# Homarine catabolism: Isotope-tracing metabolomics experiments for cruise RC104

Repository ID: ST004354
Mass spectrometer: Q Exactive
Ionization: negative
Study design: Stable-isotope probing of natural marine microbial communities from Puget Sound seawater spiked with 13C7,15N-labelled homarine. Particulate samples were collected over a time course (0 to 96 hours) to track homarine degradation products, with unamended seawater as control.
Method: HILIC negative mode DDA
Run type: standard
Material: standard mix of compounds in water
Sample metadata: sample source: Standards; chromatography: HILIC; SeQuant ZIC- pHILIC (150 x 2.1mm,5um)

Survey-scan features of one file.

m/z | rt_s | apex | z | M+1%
117.019 | 1029 | 1.6e4 | - | -
135.067 | 1029 | 1.3e4 | - | -
178.061 | 1029 | 1.3e4 | - | -
233.934 | 1029 | 1.2e4 | - | -
250.963 | 1029 | 1.2e4 | - | -
160.062 | 1029 | 1.2e4 | - | -
158.072 | 1029 | 1.1e4 | - | -
157.086 | 1029 | 1.0e4 | - | -
200.093 | 1031 | 1.4e4 | - | -
149.054 | 1031 | 1.1e4 | - | -
84.027 | 1032 | 1.5e4 | - | -
200.953 | 1032 | 1.2e4 | - | -
94.963 | 1033 | 6.1e4 | - | -
75.007 | 1033 | 5.9e4 | - | -
67.029 | 1034 | 1.5e4 | - | -
137.046 | 1034 | 1.3e4 | - | -
267.902 | 1034 | 1.1e4 | - | -
92.959 | 1034 | 1.0e4 | - | -
220.938 | 1034 | 9.8e3 | - | -
87.044 | 1035 | 7.3e4 | - | -
121.028 | 1035 | 3.3e4 | - | -
174.078 | 1035 | 1.1e4 | - | -
206.163 | 1036 | 1.3e4 | - | -
221.154 | 1036 | 1.2e4 | - | -
266.920 | 1036 | 1.2e4 | - | -
216.076 | 1036 | 1.2e4 | - | -
150.937 | 1036 | 1.1e4 | - | -
180.957 | 1038 | 5.3e4 | - | -
199.170 | 1038 | 1.9e4 | - | -
212.026 | 1038 | 1.7e4 | 3 | 65
118.941 | 1038 | 1.6e4 | - | -
284.268 | 1038 | 1.2e4 | - | -
204.088 | 1038 | 1.2e4 | - | -
121.059 | 1038 | 1.1e4 | - | -
115.002 | 1038 | 1.1e4 | - | -
88.003 | 1039 | 1.9e4 | - | -
157.011 | 1039 | 1.8e4 | - | -
179.941 | 1039 | 9.6e3 | - | -
211.787 | 1040 | 1.1e4 | - | -
61.017 | 1042 | 8.6e4 | - | -
264.943 | 1042 | 2.3e4 | - | -
262.901 | 1042 | 1.7e4 | - | -
203.093 | 1042 | 1.3e4 | - | -
143.070 | 1042 | 1.1e4 | - | -
122.966 | 1043 | 3.5e4 | - | -
288.958 | 1043 | 1.3e4 | - | -
157.000 | 1043 | 1.3e4 | - | -
61.998 | 1044 | 2.7e4 | - | -
316.901 | 1044 | 1.6e4 | - | -
251.422 | 1044 | 1.5e4 | - | -
106.942 | 1044 | 1.4e4 | - | -
195.947 | 1044 | 1.3e4 | - | -
133.051 | 1045 | 8.5e4 | - | -
76.969 | 1045 | 5.8e4 | - | -
92.032 | 1045 | 2.0e4 | - | -
212.026 | 1045 | 1.7e4 | - | -
160.062 | 1045 | 1.7e4 | - | -
188.057 | 1045 | 1.4e4 | - | -
253.924 | 1045 | 1.4e4 | - | -
146.054 | 1045 | 1.4e4 | - | -
166.952 | 1045 | 1.4e4 | - | -
355.870 | 1045 | 1.3e4 | - | -
157.997 | 1045 | 1.2e4 | - | -
221.943 | 1045 | 9.8e3 | - | -
211.280 | 1047 | 4.0e4 | - | -
212.131 | 1047 | 3.3e4 | - | -
261.913 | 1047 | 2.5e4 | - | -
318.886 | 1047 | 1.3e4 | - | -
158.071 | 1047 | 1.0e4 | - | -
121.028 | 1048 | 3.8e4 | - | -
154.086 | 1048 | 1.4e4 | - | -
129.029 | 1048 | 1.2e4 | - | -
131.997 | 1048 | 1.0e4 | - | -
158.963 | 1048 | 1.0e4 | - | -
157.010 | 1049 | 2.2e4 | - | -
212.123 | 1049 | 1.6e4 | - | -
93.000 | 1049 | 1.4e4 | - | -
199.938 | 1049 | 1.0e4 | - | -
250.963 | 1050 | 1.3e4 | - | -
118.004 | 1050 | 1.2e4 | - | -
251.921 | 1050 | 1.2e4 | - | -
212.133 | 1052 | 2.4e4 | - | -
119.060 | 1052 | 2.2e4 | - | -
310.898 | 1052 | 1.4e4 | - | -
147.030 | 1052 | 1.3e4 | - | -
114.018 | 1053 | 3.4e4 | - | -
220.944 | 1053 | 2.5e4 | - | -
215.082 | 1053 | 1.7e4 | - | -
254.913 | 1053 | 1.5e4 | - | -
61.004 | 1053 | 1.4e4 | - | -
319.387 | 1053 | 1.2e4 | - | -
75.007 | 1054 | 6.5e4 | - | -
177.077 | 1054 | 4.3e4 | - | -
138.030 | 1054 | 2.5e4 | - | -
92.032 | 1054 | 1.9e4 | - | -
179.941 | 1054 | 1.8e4 | - | -
248.973 | 1054 | 1.4e4 | - | -
135.019 | 1054 | 1.3e4 | - | -
176.082 | 1054 | 1.2e4 | - | -
284.268 | 1054 | 1.1e4 | - | -
187.062 | 1056 | 3.4e4 | - | -
151.062 | 1056 | 1.4e4 | - | -
245.914 | 1056 | 1.3e4 | - | -
288.958 | 1058 | 1.7e4 | - | -
139.975 | 1058 | 1.3e4 | - | -
208.949 | 1059 | 4.2e4 | - | -
93.000 | 1059 | 1.2e4 | - | -
293.176 | 1060 | 1.7e4 | - | -
157.997 | 1060 | 1.2e4 | - | -
192.976 | 1061 | 1.1e4 | - | -
271.901 | 1063 | 2.1e4 | - | -
230.954 | 1063 | 2.1e4 | - | -
156.056 | 1063 | 1.9e4 | - | -
206.162 | 1063 | 1.7e4 | - | -
88.003 | 1063 | 1.5e4 | - | -
117.045 | 1063 | 1.3e4 | - | -
115.014 | 1063 | 1.2e4 | - | -
176.057 | 1063 | 1.1e4 | - | -
227.201 | 1063 | 1.1e4 | - | -
134.987 | 1064 | 1.7e4 | - | -
94.003 | 1064 | 1.5e4 | - | -
141.029 | 1064 | 1.2e4 | - | -
125.071 | 1064 | 1.2e4 | - | -
177.077 | 1065 | 4.2e4 | - | -
133.040 | 1065 | 2.8e4 | - | -
107.037 | 1065 | 2.6e4 | - | -
174.066 | 1065 | 1.9e4 | - | -
158.072 | 1065 | 1.6e4 | - | -
115.029 | 1065 | 1.5e4 | - | -
99.055 | 1065 | 1.2e4 | - | -
210.078 | 1065 | 1.2e4 | - | -
108.044 | 1065 | 1.0e4 | - | -
158.007 | 1067 | 8.2e4 | - | -
184.062 | 1067 | 2.1e4 | - | -
191.093 | 1067 | 1.8e4 | - | -
242.933 | 1067 | 1.3e4 | - | -
200.057 | 1067 | 1.3e4 | - | -
118.004 | 1067 | 1.2e4 | - | -
107.933 | 1067 | 1.1e4 | - | -
158.054 | 1067 | 1.1e4 | - | -
96.976 | 1068 | 4.2e4 | - | -
61.115 | 1068 | 3.9e4 | - | -
121.028 | 1068 | 3.2e4 | - | -
256.423 | 1068 | 1.5e4 | - | -
212.236 | 1069 | 3.7e4 | - | -
318.886 | 1069 | 1.7e4 | - | -
83.993 | 1069 | 1.2e4 | - | -
157.051 | 1071 | 7.8e4 | - | -
201.077 | 1071 | 2.0e4 | - | -
185.083 | 1071 | 1.9e4 | - | -
142.040 | 1071 | 1.9e4 | - | -
183.067 | 1071 | 1.8e4 | - | -
203.093 | 1071 | 1.8e4 | - | -
147.030 | 1071 | 1.7e4 | - | -
176.082 | 1071 | 1.7e4 | - | -
200.094 | 1071 | 1.7e4 | - | -
135.019 | 1071 | 1.1e4 | - | -
155.045 | 1071 | 1.1e4 | - | -
135.035 | 1071 | 9.6e3 | - | -
112.039 | 1072 | 3.0e4 | - | -
160.062 | 1072 | 2.4e4 | - | -
150.030 | 1072 | 2.3e4 | - | -
117.019 | 1072 | 2.0e4 | - | -
137.046 | 1072 | 1.8e4 | - | -
135.067 | 1072 | 1.7e4 | - | -
162.078 | 1072 | 1.6e4 | - | -
107.037 | 1072 | 1.6e4 | - | -
94.040 | 1072 | 1.4e4 | - | -
169.051 | 1072 | 1.1e4 | - | -
119.035 | 1072 | 1.0e4 | - | -
150.958 | 1073 | 6.5e4 | - | -
235.121 | 1073 | 1.7e4 | - | -
290.922 | 1073 | 1.4e4 | - | -
340.916 | 1073 | 1.3e4 | - | -
61.036 | 1074 | 2.5e4 | - | -
61.003 | 1074 | 1.7e4 | - | -
157.011 | 1074 | 1.5e4 | - | -
84.027 | 1074 | 1.4e4 | - | -
274.909 | 1074 | 1.2e4 | - | -
141.000 | 1076 | 7.1e4 | - | -
176.046 | 1076 | 1.6e4 | - | -
310.897 | 1076 | 1.5e4 | - | -
215.082 | 1076 | 1.3e4 | - | -
157.000 | 1076 | 1.2e4 | - | -
212.362 | 1076 | 9.5e3 | - | -
100.003 | 1077 | 2.3e4 | - | -
112.050 | 1077 | 1.4e4 | - | -
117.928 | 1077 | 1.3e4 | - | -
229.915 | 1077 | 1.2e4 | - | -
99.925 | 1077 | 1.1e4 | - | -
72.008 | 1077 | 1.1e4 | - | -
256.947 | 1079 | 4.3e4 | - | -
121.028 | 1079 | 3.2e4 | - | -
174.974 | 1079 | 2.8e4 | - | -
166.952 | 1079 | 1.7e4 | - | -
199.170 | 1079 | 1.4e4 | - | -
200.953 | 1079 | 1.1e4 | - | -
131.035 | 1080 | 7.3e4 | - | -
264.911 | 1080 | 2.1e4 | - | -
296.898 | 1080 | 1.8e4 | - | -
71.013 | 1080 | 1.2e4 | - | -
121.028 | 1083 | 3.6e4 | - | -
61.004 | 1083 | 1.7e4 | - | -
347.881 | 1083 | 1.6e4 | - | -
237.124 | 1083 | 1.3e4 | - | -
327.874 | 1083 | 1.0e4 | - | -
212.874 | 1083 | 4.8e4 | - | -
211.280 | 1083 | 4.3e4 | - | -
158.046 | 1083 | 1.4e4 | - | -
114.055 | 1083 | 1.2e4 | - | -
97.003 | 1083 | 1.2e4 | - | -
151.039 | 1083 | 1.1e4 | - | -
99.988 | 1083 | 1.1e4 | - | -
61.036 | 1085 | 4.0e4 | - | -
101.034 | 1085 | 3.3e4 | - | -
319.387 | 1085 | 1.8e4 | - | -
177.041 | 1085 | 1.4e4 | - | -
143.070 | 1085 | 1.1e4 | - | -
262.414 | 1086 | 1.7e4 | - | -
271.900 | 1086 | 1.6e4 | - | -
210.078 | 1087 | 1.6e4 | - | -
262.912 | 1087 | 1.5e4 | - | -
221.154 | 1087 | 1.3e4 | - | -
196.062 | 1087 | 1.2e4 | - | -
212.236 | 1089 | 4.8e4 | - | -
92.974 | 1089 | 1.8e4 | - | -
227.057 | 1089 | 1.3e4 | - | -
211.912 | 1090 | 6.0e4 | - | -
180.957 | 1090 | 4.5e4 | - | -
212.018 | 1090 | 3.1e4 | - | -
200.094 | 1090 | 1.6e4 | - | -
115.029 | 1090 | 1.4e4 | - | -
131.035 | 1091 | 8.5e4 | - | -
134.960 | 1091 | 3.4e4 | - | -
258.944 | 1091 | 2.0e4 | - | -
183.067 | 1091 | 1.4e4 | - | -
225.089 | 1091 | 1.3e4 | - | -
228.089 | 1091 | 1.3e4 | - | -
172.051 | 1091 | 1.2e4 | - | -
136.939 | 1091 | 1.1e4 | - | -
258.911 | 1091 | 1.0e4 | - | -
159.030 | 1091 | 1.0e4 | - | -
220.944 | 1092 | 2.4e4 | - | -
250.922 | 1092 | 2.4e4 | - | -
191.057 | 1092 | 1.7e4 | - | -
310.898 | 1092 | 1.7e4 | - | -
142.040 | 1092 | 1.5e4 | - | -
157.086 | 1092 | 1.1e4 | - | -
296.898 | 1094 | 2.3e4 | - | -
283.631 | 1094 | 2.0e4 | - | -
212.026 | 1094 | 1.5e4 | - | -
76.003 | 1094 | 1.4e4 | - | -
211.067 | 1094 | 1.4e4 | - | -
214.933 | 1095 | 2.3e4 | - | -
290.922 | 1095 | 1.5e4 | - | -
180.077 | 1095 | 9.7e3 | - | -
61.036 | 1096 | 4.8e4 | - | -
121.028 | 1096 | 3.0e4 | - | -
212.132 | 1096 | 3.0e4 | - | -
193.073 | 1096 | 2.0e4 | - | -
318.886 | 1096 | 1.6e4 | - | -
99.008 | 1096 | 1.5e4 | - | -
131.997 | 1096 | 1.4e4 | - | -
117.045 | 1096 | 1.2e4 | - | -
154.087 | 1096 | 1.2e4 | - | -
147.019 | 1096 | 1.1e4 | - | -
211.787 | 1096 | 1.0e4 | - | -
72.992 | 1096 | 9.7e3 | - | -
146.035 | 1097 | 3.7e4 | - | -
173.083 | 1097 | 3.5e4 | - | -
61.002 | 1097 | 2.7e4 | - | -
151.050 | 1097 | 2.1e4 | - | -
205.073 | 1097 | 1.9e4 | - | -
166.952 | 1097 | 1.8e4 | - | -
99.925 | 1097 | 1.3e4 | - | -
147.030 | 1097 | 1.3e4 | - | -
92.959 | 1097 | 1.1e4 | - | -
139.974 | 1097 | 9.6e3 | - | -
115.014 | 1098 | 1.7e4 | - | -
302.921 | 1098 | 1.4e4 | - | -
137.071 | 1098 | 1.2e4 | - | -
230.104 | 1098 | 9.6e3 | - | -
215.082 | 1100 | 2.1e4 | - | -
146.097 | 1100 | 2.0e4 | - | -
254.913 | 1100 | 1.9e4 | - | -
326.875 | 1100 | 1.5e4 | - | -
249.966 | 1100 | 1.4e4 | - | -
115.002 | 1100 | 1.3e4 | - | -
356.894 | 1101 | 1.0e4 | - | -
210.078 | 1102 | 1.6e4 | - | -
71.013 | 1102 | 1.3e4 | - | -
96.983 | 1102 | 1.3e4 | - | -
251.921 | 1102 | 1.3e4 | - | -
114.055 | 1102 | 1.3e4 | - | -
157.997 | 1102 | 1.1e4 | - | -
125.035 | 1106 | 6.7e4 | - | -
212.875 | 1106 | 4.2e4 | - | -
208.949 | 1106 | 4.0e4 | - | -
212.018 | 1106 | 2.7e4 | - | -
84.027 | 1106 | 2.2e4 | - | -
271.901 | 1106 | 1.6e4 | - | -
228.089 | 1107 | 1.6e4 | - | -
200.094 | 1107 | 1.2e4 | - | -
157.011 | 1108 | 2.2e4 | - | -
76.003 | 1110 | 2.5e4 | - | -
107.037 | 1110 | 2.0e4 | - | -
126.030 | 1110 | 1.7e4 | - | -
188.057 | 1110 | 1.7e4 | - | -
132.019 | 1110 | 1.4e4 | - | -
89.980 | 1110 | 1.1e4 | - | -
256.423 | 1110 | 1.0e4 | - | -
152.954 | 1110 | 1.0e4 | - | -
215.993 | 1111 | 1.8e4 | - | -
227.058 | 1111 | 1.6e4 | - | -
288.958 | 1111 | 1.6e4 | - | -
96.984 | 1112 | 1.2e4 | - | -
117.091 | 1112 | 1.2e4 | - | -
233.934 | 1112 | 9.7e3 | - | -
66.008 | 1114 | 7.3e4 | - | -
211.280 | 1114 | 4.2e4 | - | -
61.026 | 1114 | 1.9e4 | - | -
300.924 | 1114 | 1.6e4 | - | -
92.032 | 1114 | 1.4e4 | - | -
79.029 | 1114 | 1.3e4 | - | -
245.914 | 1114 | 1.3e4 | - | -
153.030 | 1114 | 1.2e4 | - | -
156.041 | 1114 | 1.1e4 | - | -
243.434 | 1114 | 1.0e4 | - | -
168.041 | 1114 | 9.9e3 | - | -
108.056 | 1115 | 3.9e4 | - | -
106.943 | 1115 | 1.4e4 | - | -
183.067 | 1115 | 1.2e4 | - | -
117.045 | 1115 | 1.2e4 | - | -
204.088 | 1115 | 1.1e4 | - | -
121.028 | 1116 | 3.5e4 | - | -
274.945 | 1116 | 2.3e4 | - | -
221.154 | 1116 | 1.5e4 | - | -
212.027 | 1116 | 1.4e4 | - | -
147.030 | 1116 | 1.3e4 | - | -
112.050 | 1116 | 1.2e4 | - | -
93.000 | 1116 | 1.2e4 | - | -
212.123 | 1117 | 1.5e4 | - | -
134.988 | 1120 | 1.6e4 | - | -
146.054 | 1120 | 1.1e4 | - | -
180.957 | 1121 | 4.6e4 | - | -
254.913 | 1121 | 1.6e4 | - | -
165.041 | 1121 | 1.3e4 | - | -
92.959 | 1121 | 1.1e4 | - | -
203.057 | 1121 | 1.0e4 | - | -
302.921 | 1121 | 1.0e4 | - | -
116.958 | 1122 | 1.6e4 | - | -
253.924 | 1122 | 1.3e4 | - | -
348.881 | 1124 | 1.8e4 | - | -
244.925 | 1124 | 1.1e4 | - | -
264.412 | 1125 | 2.4e4 | - | -
129.029 | 1125 | 1.6e4 | - | -
131.997 | 1125 | 1.5e4 | - | -
256.423 | 1125 | 1.3e4 | - | -
166.951 | 1125 | 1.3e4 | - | -
152.954 | 1125 | 1.1e4 | - | -
157.011 | 1126 | 1.7e4 | - | -
149.035 | 1126 | 1.3e4 | - | -
133.040 | 1128 | 4.0e4 | - | -
156.056 | 1128 | 2.3e4 | - | -
107.037 | 1128 | 2.1e4 | - | -
264.911 | 1128 | 2.0e4 | - | -
228.089 | 1128 | 1.9e4 | - | -
142.040 | 1128 | 1.7e4 | - | -
220.944 | 1128 | 1.7e4 | - | -
203.093 | 1128 | 1.5e4 | - | -
135.019 | 1128 | 1.5e4 | - | -
79.029 | 1128 | 1.1e4 | - | -
96.910 | 1130 | 2.0e4 | - | -
160.062 | 1130 | 1.6e4 | - | -
157.010 | 1130 | 1.4e4 | - | -
96.984 | 1130 | 1.0e4 | - | -
212.238 | 1132 | 3.2e4 | - | -
174.078 | 1132 | 1.3e4 | - | -
130.050 | 1133 | 1.5e4 | - | -
205.073 | 1133 | 1.3e4 | - | -
212.094 | 1134 | 8.9e4 | - | -
261.913 | 1134 | 1.9e4 | - | -
74.997 | 1134 | 1.7e4 | - | -
340.916 | 1134 | 1.4e4 | - | -
71.013 | 1134 | 1.2e4 | - | -
157.997 | 1134 | 1.1e4 | - | -
168.960 | 1134 | 1.0e4 | - | -
62.999 | 1135 | 1.5e4 | - | -
288.958 | 1135 | 1.2e4 | - | -
221.154 | 1135 | 1.0e4 | - | -
131.035 | 1136 | 8.9e4 | - | -
107.043 | 1136 | 8.8e4 | 1 | 16
61.115 | 1136 | 7.4e4 | - | -
208.949 | 1136 | 3.7e4 | - | -
241.923 | 1136 | 2.4e4 | - | -
176.046 | 1136 | 1.8e4 | - | -
191.093 | 1136 | 1.7e4 | - | -
162.078 | 1136 | 1.7e4 | - | -
106.047 | 1136 | 1.6e4 | - | -
122.071 | 1136 | 1.2e4 | - | -
